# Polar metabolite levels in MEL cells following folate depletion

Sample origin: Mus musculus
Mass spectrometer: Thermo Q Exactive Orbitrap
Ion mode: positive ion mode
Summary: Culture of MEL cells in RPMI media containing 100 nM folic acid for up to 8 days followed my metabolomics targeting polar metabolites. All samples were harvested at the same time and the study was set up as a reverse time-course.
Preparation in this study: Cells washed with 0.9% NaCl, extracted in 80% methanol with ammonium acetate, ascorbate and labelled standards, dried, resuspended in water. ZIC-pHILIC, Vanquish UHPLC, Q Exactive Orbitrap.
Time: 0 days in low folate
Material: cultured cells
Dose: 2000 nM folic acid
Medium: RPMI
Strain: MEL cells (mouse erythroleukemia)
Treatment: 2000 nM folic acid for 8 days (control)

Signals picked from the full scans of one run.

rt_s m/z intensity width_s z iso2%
4 74.096 1.1e7 6 - -
7 74.096 1.1e7 9 - -
13 74.096 8.4e6 10 - -
22 74.096 6.8e6 7 - -
28 74.096 5.6e6 10 - -
32 124.087 1.2e6 12 - -
45 74.096 4.5e6 27 - -
47 130.159 3.1e6 27 - -
69 74.096 3.4e6 6 - -
86 124.087 1.2e6 7 - -
94 838.557 3.4e6 6 1 27
94 339.289 3.1e6 6 1 4
94 385.273 2.9e6 6 1 -
94 930.424 2.2e6 7 1 -
94 577.518 1.7e6 7 1 -
94 884.541 1.5e6 6 1 -
94 836.542 1.5e6 7 1 -
94 812.543 1.1e6 7 - -
96 81.393 2.2e6 7 - -
96 902.393 2.0e6 7 1 -
96 810.528 1.8e6 7 1 -
96 885.366 1.5e6 7 1 -
96 902.574 1.3e6 7 1 -
96 790.534 1.3e6 14 - -
96 904.589 1.3e6 7 1 -
96 834.528 1.0e6 9 1 -
96 625.518 9.1e5 7 - -
96 786.524 9.1e5 14 - -
96 627.534 9.0e5 9 - -
96 784.511 8.5e5 10 - -
96 808.512 8.3e5 9 1 -
97 84.284 3.2e6 6 - -
97 750.539 1.0e6 14 1 -
99 808.583 1.5e7 13 1 -
99 391.284 1.4e7 11 1 -
99 436.341 9.6e6 9 - -
99 832.584 8.1e6 11 1 -
99 810.598 7.7e6 14 1 -
99 834.598 6.5e6 11 1 -
99 764.519 2.3e6 11 1 -
99 796.618 2.2e6 19 1 -
99 738.505 1.5e6 13 1 -
99 820.618 1.2e6 13 1 -
99 760.510 1.0e6 13 - -
99 831.571 1.0e6 11 - -
99 856.581 9.6e5 10 1 -
100 784.583 2.6e7 16 1 -
100 782.567 1.3e7 14 1 -
100 806.568 1.0e7 11 1 -
100 780.552 6.7e6 14 1 -
100 81.394 5.7e6 6 - -
100 766.536 4.0e6 14 1 -
100 794.603 3.6e6 13 1 -
100 812.613 3.3e6 16 1 -
100 740.521 3.1e6 16 1 -
100 754.536 2.9e6 11 1 -
100 804.553 2.6e6 11 1 -
100 792.588 2.4e6 14 1 -
100 149.023 1.9e6 17 - -
100 766.571 1.8e6 14 1 -
100 770.567 1.6e6 13 - -
100 728.521 1.5e6 14 1 -
100 800.614 1.4e6 17 1 -
100 82.955 1.2e6 7 - -
100 774.561 1.2e6 11 - -
100 703.508 1.1e6 11 - -
100 81.170 1.1e6 7 - -
100 724.526 1.0e6 17 1 -
100 87.175 9.9e5 14 - -
100 818.603 8.8e5 14 1 -
100 87.398 8.5e5 29 - -
102 760.582 1.2e8 17 1 11
102 732.552 1.1e8 14 1 12
102 758.567 9.4e7 16 1 -
102 786.598 7.8e7 19 1 15
102 746.604 2.8e7 21 1 14
102 730.537 2.4e7 14 1 -
102 718.573 2.2e7 17 1 14
102 704.521 2.2e7 16 1 -
102 744.589 1.7e7 17 1 -
102 706.536 1.4e7 16 1 10
102 756.552 1.2e7 14 1 -
102 746.568 1.1e7 16 1 11
102 772.619 1.1e7 21 1 29
102 772.583 9.4e6 14 1 28
102 770.603 7.1e6 14 1 -
102 678.505 6.6e6 16 1 10
102 744.553 5.7e6 13 1 -
102 84.509 5.5e6 16 - -
102 718.537 5.0e6 16 1 24
102 768.588 4.7e6 13 1 -
102 84.285 4.4e6 10 - -
102 776.578 4.2e6 13 1 15
102 87.399 3.4e6 14 - -
102 437.345 3.2e6 9 - -
102 716.557 3.1e6 14 1 -
102 814.630 2.7e6 20 1 20
102 742.573 2.7e6 13 1 -
102 692.557 2.5e6 21 1 15
102 81.505 2.3e6 13 - -
